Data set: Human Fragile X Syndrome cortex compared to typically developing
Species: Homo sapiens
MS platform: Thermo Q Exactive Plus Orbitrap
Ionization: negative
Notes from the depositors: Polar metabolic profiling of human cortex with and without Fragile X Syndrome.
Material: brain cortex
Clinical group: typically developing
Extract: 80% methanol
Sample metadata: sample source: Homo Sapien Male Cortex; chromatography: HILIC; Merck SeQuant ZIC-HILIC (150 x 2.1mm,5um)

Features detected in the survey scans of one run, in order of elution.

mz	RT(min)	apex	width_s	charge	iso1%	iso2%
324.160	9.99	5.8e4	13	-	-	-
274.026	9.99	5.4e4	11	-	-	-
446.977	9.99	3.8e4	6	-	-	-
145.086	9.99	3.6e4	11	-	-	-
339.200	10.00	1.7e5	11	1	27	-
265.148	10.00	1.4e5	20	-	-	-
329.022	10.00	9.0e4	7	-	-	-
238.899	10.00	6.9e4	7	-	-	-
294.029	10.00	4.6e4	11	-	-	-
597.101	10.00	4.1e4	7	-	-	-
435.119	10.00	4.0e4	30	-	-	-
661.074	10.00	3.7e4	17	-	-	-
298.046	10.02	2.1e5	13	-	-	-
202.942	10.02	1.4e5	9	-	-	-
535.038	10.02	1.4e5	9	-	-	-
237.902	10.02	1.3e5	7	-	-	-
163.024	10.02	8.0e4	14	-	-	-
178.977	10.02	7.3e4	7	-	-	-
326.188	10.02	7.1e4	13	-	-	-
404.054	10.02	7.0e4	7	-	-	-
527.958	10.02	6.7e4	22	-	-	-
166.974	10.02	6.5e4	18	-	-	-
179.030	10.02	6.5e4	8	-	-	-
156.935	10.02	6.4e4	13	-	-	-
397.080	10.02	6.4e4	14	-	-	-
256.918	10.02	5.8e4	7	-	-	-
115.910	10.02	5.5e4	10	-	-	-
179.069	10.02	5.3e4	7	-	-	-
239.016	10.02	5.1e4	14	-	-	-
204.938	10.02	5.1e4	9	-	-	-
238.907	10.02	5.0e4	7	-	-	-
273.038	10.02	4.9e4	10	-	-	-
302.147	10.02	4.9e4	14	-	-	-
133.064	10.02	3.8e4	10	-	-	-
284.023	10.02	3.3e5	9	-	-	-
252.924	10.02	1.7e5	11	-	-	-
473.068	10.02	7.1e4	7	-	-	-
472.072	10.02	4.0e4	9	-	-	-
299.015	10.04	3.1e5	19	-	-	-
99.007	10.04	2.7e5	10	-	-	-
175.946	10.04	1.7e5	11	-	-	-
177.040	10.04	1.7e5	16	-	-	-
362.996	10.04	1.6e5	9	-	-	-
193.035	10.04	1.4e5	17	-	-	-
593.124	10.04	1.2e5	6	1	44	-
190.054	10.04	1.1e5	16	-	-	-
330.050	10.04	9.2e4	6	-	-	-
379.069	10.04	8.9e4	11	-	-	-
279.567	10.04	8.4e4	4	-	-	-
96.999	10.04	6.6e4	14	-	-	-
176.950	10.04	5.8e4	7	-	-	-
78.963	10.04	5.5e4	7	-	-	-
139.006	10.04	5.0e4	16	-	-	-
602.223	10.04	4.1e4	12	-	-	-
234.914	10.04	3.7e5	10	-	-	-
318.989	10.04	8.6e4	10	-	-	-
482.103	10.04	4.8e4	11	-	-	-
449.153	10.04	4.0e4	17	-	-	-
362.000	10.04	3.6e4	6	-	-	-
322.067	10.06	2.8e5	10	1	23	-
394.068	10.06	1.8e5	16	-	-	-
226.996	10.06	1.6e5	10	-	-	-
576.091	10.06	1.5e5	20	1	26	-
97.028	10.06	1.4e5	17	-	-	-
113.023	10.06	1.1e5	18	-	-	-
554.159	10.06	9.4e4	9	-	-	-
143.034	10.06	7.7e4	21	-	-	-
261.008	10.06	6.7e4	17	-	-	-
127.075	10.06	5.9e4	16	-	-	-
235.913	10.06	4.7e4	6	-	-	-
272.045	10.06	4.6e4	8	-	-	-
421.104	10.06	4.2e4	10	-	-	-
235.170	10.06	4.1e4	35	-	-	-
250.039	10.06	3.7e4	11	-	-	-
260.125	10.07	8.5e4	14	-	-	-
378.956	10.07	4.5e4	10	-	-	-
130.032	10.09	2.1e5	7	-	-	-
225.061	10.09	2.1e5	16	-	-	-
307.080	10.09	2.1e5	13	1	22	-
75.007	10.09	1.6e5	30	-	-	-
274.141	10.09	1.5e5	12	-	-	-
205.052	10.09	1.5e5	20	-	-	-
132.056	10.09	1.3e5	6	-	-	-
221.012	10.09	9.8e4	14	-	-	-
380.133	10.09	8.9e4	12	-	-	-
323.079	10.09	5.6e4	13	-	-	-
555.155	10.09	1.8e5	8	1	24	-
319.044	10.09	8.7e4	14	-	-	-
439.085	10.09	5.3e4	16	-	-	-
546.173	10.09	4.3e4	8	-	-	-
422.089	10.09	4.3e4	17	-	-	-
473.082	10.09	3.8e4	20	-	-	-
141.018	10.11	3.8e5	17	-	-	-
99.007	10.11	3.2e5	8	-	-	-
283.030	10.11	3.0e5	11	-	-	-
159.029	10.11	2.4e5	16	-	-	-
145.061	10.11	1.7e5	13	-	-	-
547.169	10.11	1.7e5	7	1	20	-
361.008	10.11	1.6e5	10	-	-	-
246.073	10.11	1.5e5	10	-	-	-
445.083	10.11	1.1e5	7	-	-	-
282.034	10.11	9.7e4	8	-	-	-
401.072	10.11	7.0e4	9	-	-	-
195.050	10.11	5.7e4	8	-	-	-
233.114	10.11	5.4e4	10	-	-	-
97.149	10.11	5.1e4	10	-	-	-
101.259	10.11	3.9e4	10	-	-	-
292.097	10.12	2.4e5	10	1	14	-
581.210	10.12	1.1e5	11	-	-	-
308.072	10.12	1.0e5	13	-	-	-
500.093	10.12	8.4e4	13	-	-	-
551.200	10.12	7.8e4	8	-	-	-
491.133	10.12	6.7e4	11	-	-	-
444.090	10.12	3.9e4	14	-	-	-
375.100	10.12	3.8e4	16	-	-	-
201.037	10.13	3.8e5	17	-	-	-
179.048	10.13	3.0e5	8	-	-	-
285.086	10.13	2.6e5	13	-	-	-
219.036	10.13	1.8e5	20	-	-	-
235.013	10.13	1.0e5	17	-	-	-
83.013	10.13	6.4e4	7	-	-	-
346.126	10.13	5.9e4	15	-	-	-
159.102	10.13	5.9e4	6	-	-	-
272.089	10.13	5.1e4	30	-	-	-
179.068	10.13	4.9e4	6	-	-	-
263.475	10.13	4.8e4	14	-	-	-
234.062	10.13	4.4e4	10	-	-	-
153.091	10.13	4.0e4	7	-	-	-
223.072	10.13	3.7e4	6	-	-	-
381.101	10.13	3.7e4	8	-	-	-
207.014	10.16	3.9e5	27	-	-	-
241.083	10.16	3.1e5	20	1	15	-
317.099	10.16	2.2e5	18	-	-	-
154.061	10.16	2.0e5	14	-	-	-
75.771	10.16	1.9e5	24	-	-	-
215.032	10.16	1.4e5	11	-	-	-
239.115	10.16	1.2e5	12	-	-	-
71.268	10.16	1.1e5	23	-	-	-
465.151	10.16	1.1e5	14	-	-	-
127.050	10.16	7.8e4	4	-	-	-
162.957	10.16	6.4e4	14	-	-	-
296.952	10.16	6.4e4	11	-	-	-
175.043	10.16	5.7e4	8	-	-	-
114.018	10.16	5.7e4	18	-	-	-
398.132	10.16	5.1e4	16	-	-	-
126.027	10.16	4.5e4	21	-	-	-
81.044	10.16	4.1e4	13	-	-	-
294.015	10.16	3.7e4	17	-	-	-
182.045	10.18	2.4e5	27	-	-	-
179.048	10.18	2.2e5	9	-	-	-
178.979	10.18	4.5e4	7	-	-	-
155.045	10.21	2.0e5	27	-	-	-
203.103	10.21	1.7e5	16	-	-	-
403.065	10.21	1.3e5	27	-	-	-
536.069	10.21	9.5e4	20	-	-	-
289.115	10.21	8.4e4	11	-	-	-
154.981	10.21	6.7e4	14	-	-	-
742.070	10.21	6.6e4	21	-	-	-
73.468	10.21	5.1e4	26	-	-	-
528.181	10.21	7.1e4	14	-	-	-
427.076	10.23	1.6e5	20	-	-	-
80.964	10.23	1.1e5	31	-	-	-
97.011	10.23	4.6e4	13	-	-	-
189.131	10.23	4.5e4	11	-	-	-
97.149	10.23	3.9e4	17	-	-	-
285.099	10.23	7.3e4	11	-	-	-
303.050	10.23	5.9e4	17	-	-	-
303.030	10.23	5.8e4	5	-	-	-
109.039	10.25	2.1e5	18	-	-	-
129.091	10.25	1.7e5	26	-	-	-
136.032	10.25	1.4e5	24	-	-	-
96.976	10.25	8.8e4	75	-	-	-
341.109	10.25	7.6e4	20	-	-	-
112.039	10.25	7.1e4	37	-	-	-
113.054	10.25	5.3e4	73	-	-	-
282.085	10.25	4.6e4	13	-	-	-
199.097	10.25	4.6e4	9	-	-	-
113.034	10.25	4.5e4	9	-	-	-
206.163	10.25	4.0e4	6	-	-	-
475.098	10.26	6.6e4	24	-	-	-
284.914	10.28	4.3e4	14	-	-	-
286.070	10.28	2.0e5	16	-	-	-
143.107	10.30	2.6e5	109	-	-	-
108.037	10.30	1.2e5	17	-	-	-
151.539	10.30	1.0e5	11	-	-	-
180.521	10.30	8.7e4	16	-	-	-
523.058	10.30	4.8e4	9	-	-	-
117.055	10.30	4.0e4	7	-	-	-
481.001	10.30	4.2e4	25	-	-	-
200.056	10.32	2.4e5	24	-	-	-
244.046	10.32	1.4e5	21	-	-	-
129.042	10.32	9.2e4	13	-	-	-
304.062	10.32	5.9e4	22	-	-	-
457.078	10.32	5.5e4	10	-	-	-
303.025	10.32	4.2e4	9	-	-	-
138.019	10.32	4.2e4	36	-	-	-
175.115	10.32	4.1e4	11	-	-	-
173.117	10.32	4.0e4	58	-	-	-
137.060	10.32	3.7e4	87	-	-	-
461.028	10.33	2.2e5	27	-	-	-
